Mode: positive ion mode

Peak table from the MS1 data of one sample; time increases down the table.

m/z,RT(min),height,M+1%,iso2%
111.987,7.32,2.2e1,-,-
154.987,7.32,1.9e1,-,-
100.513,7.33,1.7e1,-,-
112.019,7.37,3.4e1,-,-
226.173,7.39,3.3e1,-,-
139.992,7.39,1.9e1,-,-
231.040,7.40,1.5e1,-,-
127.042,7.41,1.7e1,-,-
130.010,7.44,2.1e1,-,-
100.510,7.44,1.6e1,-,-
115.967,7.45,2.0e1,-,-
139.990,7.45,1.8e1,-,-
111.988,7.46,2.5e1,-,-
158.002,7.48,3.3e1,-,-
143.960,7.48,1.7e1,-,-
100.514,7.49,1.8e1,-,-
323.063,7.51,6.3e1,-,-
283.048,7.51,4.7e1,-,-
238.059,7.53,3.9e1,-,-
1463.952,7.57,1.8e1,-,-
362.269,7.58,6.6e1,-,-
376.283,7.58,6.0e1,-,-
367.134,7.58,4.4e1,-,-
736.314,7.58,2.3e1,-,-
365.170,7.58,1.6e1,-,-
712.342,7.59,8.4e1,70,-
348.253,7.59,7.4e1,-,-
1097.448,7.59,6.9e1,-,-
721.341,7.59,5.3e1,-,-
167.143,7.59,5.3e1,-,-
589.399,7.59,4.8e1,-,-
696.323,7.59,3.7e1,-,-
661.439,7.59,3.7e1,-,-
1069.497,7.59,2.1e1,-,-
625.415,7.59,8.2e1,51,-
369.181,7.59,6.9e1,-,-
607.410,7.59,6.4e1,54,-
135.118,7.59,6.2e1,-,-
267.058,7.59,5.3e1,-,-
710.352,7.59,5.0e1,-,-
1045.538,7.59,5.0e1,-,-
171.098,7.59,4.5e1,-,-
151.110,7.59,3.5e1,-,-
297.213,7.59,3.5e1,-,-
1099.464,7.59,3.3e1,-,-
723.346,7.59,3.3e1,-,-
107.087,7.59,2.1e1,-,-
720.343,7.60,6.6e1,-,-
481.285,7.60,4.5e1,-,-
596.251,7.60,3.9e1,-,-
125.096,7.60,2.4e1,-,-
113.966,7.64,4.5e1,-,-
158.003,7.64,2.9e1,-,-
111.984,7.64,1.6e1,-,-
158.000,7.64,2.6e1,-,-
154.981,7.66,2.1e1,-,-
598.263,7.68,4.5e1,-,-
467.242,7.68,3.4e1,-,-
480.198,7.69,7.9e1,-,-
121.104,7.69,5.4e1,-,-
105.074,7.69,4.7e1,-,-
488.207,7.69,3.6e1,-,-
123.085,7.69,1.7e1,-,-
133.102,7.70,8.6e1,-,-
137.134,7.70,8.5e1,-,-
749.235,7.70,7.7e1,-,-
135.118,7.70,7.2e1,-,-
310.076,7.70,3.3e1,-,-
481.219,7.70,3.1e1,-,-
478.210,7.70,3.0e1,-,-
107.088,7.70,2.3e1,-,-
149.133,7.70,2.0e1,-,-
181.151,7.70,1.9e1,-,-
137.092,7.70,1.7e1,-,-
721.287,7.70,1.5e1,-,-
273.068,7.70,7.0e1,-,-
112.961,7.75,1.4e1,-,-
110.021,7.77,1.9e1,-,-
100.510,7.77,1.4e1,-,-
154.984,7.78,2.0e1,-,-
115.968,7.78,1.8e1,-,-
158.001,7.79,3.5e1,-,-
171.996,7.80,1.4e1,-,-
139.988,7.81,1.7e1,-,-
293.203,7.82,2.1e1,-,-
145.937,7.82,1.4e1,-,-
275.190,7.83,1.8e1,-,-
351.191,7.83,1.7e1,-,-
241.875,7.85,1.6e1,-,-
111.986,7.86,2.0e1,-,-
186.955,7.86,4.4e1,-,-
130.969,7.87,6.2e1,-,-
141.965,7.88,3.6e1,-,-
114.971,7.88,1.4e1,-,-
128.953,7.89,5.7e1,-,-
111.990,7.89,1.6e1,-,-
110.020,7.90,2.9e1,-,-
505.243,7.92,6.4e1,32,-
680.208,7.92,4.8e1,40,-
679.210,7.92,4.0e1,-,-
682.220,7.93,5.0e1,-,-
641.198,7.93,4.1e1,-,-
552.269,7.93,1.7e1,-,-
302.236,7.94,4.8e1,-,-
609.246,7.94,4.7e1,-,-
684.209,7.94,3.7e1,-,-
293.198,7.94,1.5e1,-,-
284.238,7.95,2.8e1,-,-
513.249,7.96,7.3e1,31,-
532.269,7.96,6.1e1,-,-
565.256,7.96,3.4e1,-,-
273.210,7.96,2.6e1,-,-
547.243,7.97,7.5e1,42,-
158.004,7.97,3.1e1,-,-
583.265,7.97,2.0e1,-,-
141.960,7.98,3.3e1,-,-
111.984,7.98,1.8e1,-,-
169.977,7.99,1.7e1,-,-
102.019,8.03,2.2e1,-,-
171.987,8.04,1.6e1,-,-
186.952,8.05,3.9e1,-,-
112.019,8.07,4.0e1,-,-
679.209,8.07,2.0e1,-,-
115.968,8.08,2.0e1,-,-
128.955,8.10,5.0e1,-,-
130.010,8.11,2.4e1,-,-
149.025,8.14,3.8e1,-,-
141.961,8.18,3.9e1,-,-
158.005,8.21,4.0e1,-,-
186.956,8.22,4.6e1,-,-
169.975,8.24,1.7e1,-,-
102.018,8.25,2.0e1,-,-
139.989,8.26,1.9e1,-,-
112.017,8.27,4.2e1,-,-
228.188,8.28,7.3e1,-,-
141.958,8.28,3.5e1,-,-
157.999,8.28,3.3e1,-,-
130.010,8.28,2.3e1,-,-
100.512,8.30,1.9e1,-,-
128.953,8.35,5.5e1,-,-
228.191,8.35,5.0e1,-,-
113.967,8.36,6.6e1,-,-
186.955,8.36,3.8e1,-,-
158.003,8.40,3.9e1,-,-
353.209,8.41,2.7e1,-,-
547.253,8.42,3.8e1,-,-
112.964,8.42,1.4e1,-,-
141.962,8.43,4.5e1,-,-
636.169,8.43,2.2e1,-,-
299.220,8.44,2.7e1,-,-
600.288,8.44,1.7e1,-,-
115.971,8.44,1.5e1,-,-
605.245,8.44,1.5e1,-,-
115.968,8.46,2.1e1,-,-
182.974,8.46,2.0e1,-,-
1461.283,8.46,1.8e1,-,-
169.975,8.46,1.5e1,-,-
112.019,8.50,4.0e1,-,-
130.009,8.50,1.9e1,-,-
117.966,8.50,1.5e1,-,-
128.952,8.54,4.9e1,-,-
158.003,8.60,3.5e1,-,-
186.956,8.61,4.1e1,-,-
139.988,8.61,2.2e1,-,-
432.205,8.61,2.1e1,-,-
111.989,8.62,2.2e1,-,-
141.963,8.63,4.8e1,-,-
418.194,8.63,1.9e1,-,-
100.514,8.63,1.7e1,-,-
159.962,8.64,1.7e1,-,-
128.953,8.68,5.5e1,-,-
111.526,8.68,1.6e1,-,-
184.983,8.68,1.5e1,-,-
102.013,8.69,1.5e1,-,-
111.985,8.71,1.6e1,-,-
141.959,8.72,4.3e1,-,-
186.951,8.72,3.7e1,-,-
110.021,8.79,3.1e1,-,-
186.952,8.81,4.1e1,15,-
130.011,8.81,2.1e1,-,-
288.285,8.82,2.2e1,-,-
182.973,8.84,2.3e1,-,-
184.981,8.85,1.5e1,-,-
111.988,8.85,2.4e1,-,-
115.972,8.89,1.6e1,-,-
275.192,8.90,8.2e1,-,-
257.182,8.90,1.8e1,-,-
128.955,8.92,5.1e1,-,-
288.281,8.93,3.0e1,-,-
110.021,8.93,2.5e1,-,-
184.977,8.93,1.4e1,-,-
130.009,8.95,2.4e1,-,-
115.966,8.95,1.9e1,-,-
111.523,8.96,1.5e1,-,-
111.987,8.96,2.0e1,-,-
158.000,8.98,2.9e1,-,-
186.954,8.99,3.7e1,-,-
130.971,9.00,5.0e1,-,-
279.224,9.01,2.9e1,-,-
130.013,9.04,1.5e1,-,-
